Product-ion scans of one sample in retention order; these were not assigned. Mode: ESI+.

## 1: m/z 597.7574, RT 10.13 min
> 81.0330 (840)
> 85.0993 (458)
> 87.0459 (319)
> 89.0581 (1000)
> 99.1169 (713)
> 145.0820 (309)
> 169.1592 (309)
> 195.0006 (319)
> 210.1188 (330)
> 233.1806 (394)
> 238.2472 (362)
> 257.1805 (340)
> 297.2412 (351)
> 308.2324 (426)
> 315.2426 (542)
> 322.2241 (372)
> 328.2688 (330)
> 329.3022 (649)
> 331.2152 (330)
> 345.2469 (553)
> 354.2474 (351)
> 354.7446 (383)
> 359.2749 (330)
> 383.2657 (606)
> 436.4746 (351)
> 591.4432 (351)
> 591.9460 (372)
> 595.4849 (468)

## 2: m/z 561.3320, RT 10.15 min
> 81.0305 (106)
> 95.0867 (143)
> 117.0927 (98)
> 134.0629 (102)
> 142.1610 (109)
> 144.0836 (87)
> 178.1124 (68)
> 236.2335 (91)
> 264.2678 (177)
> 283.2779 (147)
> 301.7152 (121)
> 310.2997 (64)
> 329.2945 (102)
> 336.3045 (87)
> 493.2144 (64)
> 513.3323 (60)
> 516.3203 (83)
> 530.4243 (68)
> 553.6404 (60)
> 556.6143 (91)
> 558.3388 (91)
> 558.3844 (60)
> 558.4875 (155)
> 559.1703 (102)
> 559.3862 (1000)
> 559.4922 (64)

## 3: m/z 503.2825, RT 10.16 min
> 127.0352 (98)
> 357.2071 (43)
> 399.2303 (60)
> 445.3128 (48)
> 447.2372 (53)
> 457.2910 (85)
> 458.2927 (73)
> 483.3620 (43)
> 500.3760 (48)
> 500.4277 (143)
> 501.1893 (80)
> 501.3297 (50)
> 501.3790 (138)
> 501.4259 (123)
> 503.2829 (1000)

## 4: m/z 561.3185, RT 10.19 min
> 90.0625 (70)
> 113.1210 (45)
> 117.0915 (53)
> 157.1253 (43)
> 183.0587 (43)
> 184.0741 (38)
> 193.0103 (49)
> 195.1014 (43)
> 232.1231 (53)
> 282.2787 (49)
> 301.2143 (72)
> 310.2451 (66)
> 327.3387 (96)
> 418.2434 (57)
> 469.3040 (49)
> 474.2610 (51)
> 478.2911 (45)
> 491.0402 (53)
> 515.3235 (62)
> 516.3184 (72)
> 520.9554 (70)
> 542.4935 (49)
> 546.5381 (43)
> 558.4664 (113)
> 558.5114 (149)
> 559.3835 (613)
> 559.5208 (136)
> 561.3229 (1000)

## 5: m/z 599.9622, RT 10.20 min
> 81.0304 (184)
> 85.1006 (305)
> 89.0596 (438)
> 99.1162 (235)
> 111.1150 (188)
> 115.0777 (162)
> 133.0841 (305)
> 175.1306 (177)
> 177.1141 (195)
> 191.1271 (357)
> 215.1408 (217)
> 233.1785 (408)
> 263.2112 (544)
> 263.7137 (198)
> 273.1845 (158)
> 285.2746 (184)
> 292.2279 (202)
> 292.7299 (188)
> 293.2298 (261)
> 329.3051 (434)
> 406.3366 (162)
> 438.2883 (154)
> 563.3825 (272)
> 591.4373 (210)
> 591.9618 (349)
> 597.5100 (217)
> 598.4426 (349)
> 599.9576 (1000)

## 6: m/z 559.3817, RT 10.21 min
> 87.0436 (122)
> 238.1449 (54)
> 249.0638 (59)
> 276.2665 (39)
> 283.2643 (78)
> 347.3077 (49)
> 350.2559 (54)
> 373.1086 (61)
> 377.2213 (41)
> 378.2240 (41)
> 447.3988 (51)
> 469.3207 (46)
> 476.3499 (61)
> 484.3455 (78)
> 513.3722 (41)
> 515.3079 (93)
> 541.4116 (46)
> 555.5293 (39)
> 556.0493 (76)
> 556.3750 (61)
> 556.4927 (78)
> 556.5390 (71)
> 557.3826 (193)
> 557.4254 (102)
> 557.4816 (44)
> 559.3857 (1000)

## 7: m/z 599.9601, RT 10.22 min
> 81.0265 (378)
> 85.0993 (692)
> 97.0996 (359)
> 117.0908 (641)
> 131.1064 (327)
> 147.1070 (250)
> 175.1340 (436)
> 177.1105 (391)
> 183.2164 (404)
> 193.1449 (365)
> 197.2256 (385)
> 211.2390 (442)
> 234.1875 (244)
> 263.2084 (378)
> 295.8676 (314)
> 329.2991 (519)
> 330.2419 (276)
> 357.2701 (244)
> 388.2361 (250)
> 405.3520 (353)
> 429.2990 (423)
> 489.2994 (250)
> 588.9612 (263)
> 591.4537 (757)
> 597.5303 (288)
> 598.0211 (282)
> 598.4531 (603)
> 599.9583 (1000)

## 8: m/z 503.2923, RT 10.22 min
> 160.1158 (66)
> 218.1551 (55)
> 400.1417 (82)
> 417.3761 (63)
> 432.3814 (87)
> 457.2798 (121)
> 501.3448 (103)
> 501.4137 (129)
> 503.2866 (1000)

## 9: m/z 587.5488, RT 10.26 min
> 99.1201 (49)
> 117.0905 (47)
> 129.0896 (70)
> 143.0296 (51)
> 161.0475 (68)
> 175.1300 (64)
> 210.0286 (43)
> 227.2047 (58)
> 230.1469 (39)
> 265.1656 (58)
> 308.2953 (41)
> 310.3077 (120)
> 327.3390 (139)
> 336.3245 (103)
> 345.2450 (55)
> 353.3254 (45)
> 355.0691 (49)
> 391.2323 (43)
> 401.2453 (56)
> 520.4454 (49)
> 558.0169 (51)
> 566.5908 (64)
> 584.1926 (60)
> 584.7494 (111)
> 585.0690 (274)
> 585.3593 (58)
> 585.4133 (53)
> 587.5521 (1000)

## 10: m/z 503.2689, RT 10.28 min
> 133.0828 (474)
> 190.0680 (424)
> 342.9885 (339)
> 357.1899 (305)
> 399.2332 (271)
> 442.9935 (356)
> 457.2817 (424)
> 458.2837 (322)
> 459.3470 (339)
> 483.3567 (373)
> 498.9961 (271)
> 500.3718 (407)
> 501.3348 (1000)
> 501.3792 (424)
> 501.5711 (356)

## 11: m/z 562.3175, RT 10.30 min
> 95.0854 (134)
> 111.1201 (98)
> 125.0692 (72)
> 175.1407 (92)
> 295.0655 (95)
> 309.2715 (167)
> 310.3197 (193)
> 311.3191 (187)
> 327.3376 (282)
> 331.2459 (72)
> 361.3664 (75)
> 374.2664 (121)
> 377.2277 (95)
> 426.1597 (115)
> 457.2626 (66)
> 458.2959 (72)
> 503.2607 (89)
> 517.3203 (66)
> 528.5102 (98)
> 542.4422 (82)
> 559.2343 (92)
> 559.3212 (111)
> 559.3826 (1000)
> 559.5112 (259)
> 559.7012 (85)
> 560.3848 (357)
> 560.4822 (79)
> 560.5039 (102)

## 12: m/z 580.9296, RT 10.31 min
> 75.9727 (197)
> 111.1148 (154)
> 119.9534 (160)
> 155.8019 (154)
> 211.2401 (287)
> 213.1069 (154)
> 225.9823 (154)
> 253.0529 (181)
> 261.1337 (176)
> 270.2255 (218)
> 275.1962 (160)
> 292.2284 (213)
> 310.2377 (617)
> 311.2377 (191)
> 320.3984 (149)
> 328.2635 (149)
> 357.2746 (207)
> 381.2661 (170)
> 400.1046 (154)
> 429.2736 (144)
> 525.2814 (181)
> 564.3787 (170)
> 577.9216 (234)
> 578.3763 (160)
> 578.4445 (176)
> 578.8313 (218)
> 579.3417 (309)
> 580.9279 (1000)

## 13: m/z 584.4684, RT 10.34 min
> 87.0431 (53)
> 151.0749 (61)
> 183.2112 (63)
> 241.2541 (48)
> 244.1732 (66)
> 264.1174 (48)
> 283.1200 (57)
> 300.1524 (105)
> 301.1660 (57)
> 301.7182 (70)
> 302.1746 (48)
> 320.1833 (59)
> 331.1754 (53)
> 352.0052 (48)
> 352.2855 (81)
> 539.4604 (46)
> 567.4565 (81)
> 580.4543 (68)
> 580.9242 (350)
> 581.1367 (48)
> 581.2849 (94)
> 581.4349 (112)
> 581.9265 (105)
> 582.0910 (53)
> 582.3823 (90)
> 582.4796 (74)
> 582.5291 (61)
> 584.4642 (1000)

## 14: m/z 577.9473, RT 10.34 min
> 83.0871 (420)
> 100.1074 (391)
> 103.0769 (362)
> 131.1085 (391)
> 145.0998 (348)
> 149.1209 (507)
> 184.2129 (362)
> 221.1362 (362)
> 241.1538 (768)
> 269.3069 (464)
> 270.2154 (420)
> 274.2107 (478)
> 299.2407 (391)
> 310.2340 (884)
> 331.1727 (362)
> 341.3439 (783)
> 343.3180 (971)
> 355.2922 (493)
> 408.1823 (420)
> 423.8151 (348)
> 527.4348 (391)
> 564.3835 (391)
> 566.9479 (478)
> 567.4420 (362)
> 574.3679 (449)
> 574.4382 (522)
> 575.3722 (1000)
> 576.3903 (536)

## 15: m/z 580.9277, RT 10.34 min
> 85.0977 (103)
> 117.0951 (83)
> 123.0831 (83)
> 155.1804 (56)
> 161.0962 (56)
> 188.0676 (54)
> 227.1640 (65)
> 272.2033 (87)
> 285.2826 (65)
> 289.1667 (65)
> 294.2612 (58)
> 318.1697 (51)
> 324.3221 (62)
> 344.2416 (74)
> 382.2696 (65)
> 401.3640 (85)
> 402.3823 (58)
> 474.6537 (65)
> 539.4802 (67)
> 563.3703 (56)
> 569.4332 (67)
> 569.9396 (56)
> 577.4945 (65)
> 577.9089 (54)
> 577.9517 (69)
> 578.4046 (71)
> 579.4035 (51)
> 580.9255 (1000)

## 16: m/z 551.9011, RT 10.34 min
> 90.9722 (154)
> 99.1184 (248)
> 117.0922 (444)
> 152.9669 (222)
> 169.1927 (214)
> 184.0557 (231)
> 193.1481 (222)
> 203.1268 (291)
> 227.2322 (197)
> 250.2489 (222)
> 263.0863 (239)
> 284.2949 (145)
> 310.2411 (222)
> 321.9390 (496)
> 324.3420 (299)
> 331.3222 (162)
> 511.8116 (222)
> 512.4089 (239)
> 531.3612 (171)
> 535.5118 (222)
> 537.5396 (197)
> 549.3327 (308)
> 551.9073 (1000)

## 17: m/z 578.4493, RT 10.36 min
> 83.0870 (382)
> 107.0685 (566)
> 113.1304 (355)
> 147.0997 (447)
> 154.0533 (553)
> 155.1754 (355)
> 171.9228 (434)
> 222.1450 (474)
> 263.2335 (355)
> 264.2702 (447)
> 270.2244 (434)
> 270.7314 (619)
> 299.7466 (395)
> 310.2513 (500)
> 316.1975 (382)
> 328.2594 (1000)
> 343.3143 (763)
> 357.2812 (658)
> 423.3479 (355)
> 430.2992 (382)
> 464.3690 (355)
> 513.3670 (382)
> 539.6562 (434)
> 545.3963 (645)
> 551.9047 (355)
> 564.3948 (408)
> 575.3918 (921)
> 576.3848 (447)

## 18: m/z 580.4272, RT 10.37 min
> 85.0608 (50)
> 86.0976 (50)
> 89.0582 (88)
> 90.8942 (65)
> 120.9814 (61)
> 133.0827 (83)
> 137.1318 (52)
> 147.0904 (56)
> 155.0983 (59)
> 170.1563 (50)
> 191.0935 (54)
> 211.2471 (70)
> 230.1533 (79)
> 245.2004 (54)
> 266.2856 (50)
> 299.2421 (94)
> 324.3355 (81)
> 341.3600 (106)
> 342.3019 (56)
> 343.3207 (68)
> 344.3299 (50)
> 401.3509 (81)
> 429.2818 (85)
> 433.2432 (56)
> 563.3868 (65)
> 570.4498 (146)
> 578.4445 (106)
> 580.4226 (1000)

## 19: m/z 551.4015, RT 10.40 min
> 117.0919 (102)
> 136.0750 (51)
> 168.1071 (124)
> 221.1342 (82)
> 227.2087 (93)
> 228.9499 (51)
> 244.1766 (96)
> 274.1802 (88)
> 311.2402 (79)
> 331.1965 (51)
> 344.3146 (45)
> 349.1856 (59)
> 386.8216 (158)
> 479.3280 (71)
> 480.3058 (71)
> 527.9861 (107)
> 534.5186 (88)
> 549.4938 (65)
> 551.4021 (1000)

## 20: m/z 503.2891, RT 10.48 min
> 195.0020 (53)
> 364.3344 (47)
> 399.2105 (57)
> 457.2797 (125)
> 460.9566 (49)
> 485.3291 (55)
> 501.3360 (55)
> 501.4209 (45)
> 503.2852 (1000)

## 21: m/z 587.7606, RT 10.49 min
> 83.0840 (343)
> 148.1122 (343)
> 167.1815 (373)
> 175.0592 (388)
> 188.1001 (567)
> 192.1370 (343)
> 197.1139 (373)
> 242.2503 (418)
> 245.1545 (463)
> 261.1547 (418)
> 268.1503 (373)
> 301.2163 (463)
> 302.2010 (343)
> 305.8790 (507)
> 310.3200 (1000)
> 339.2408 (492)
> 342.1133 (702)
> 360.2557 (492)
> 371.2334 (343)
> 377.2087 (373)
> 379.2874 (388)
> 399.2823 (433)
> 517.6731 (418)
> 540.3683 (463)
> 544.9883 (343)
> 551.3586 (373)
> 567.4774 (448)
> 584.4731 (388)

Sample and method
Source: Homo sapiens
Mass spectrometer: maXis
Preparation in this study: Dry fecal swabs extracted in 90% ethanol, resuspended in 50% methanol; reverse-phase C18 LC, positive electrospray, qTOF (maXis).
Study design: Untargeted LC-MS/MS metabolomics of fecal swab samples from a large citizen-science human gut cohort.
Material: feces
Extract: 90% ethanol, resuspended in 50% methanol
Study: AmericanGut3K dataset
Tags: Fecal
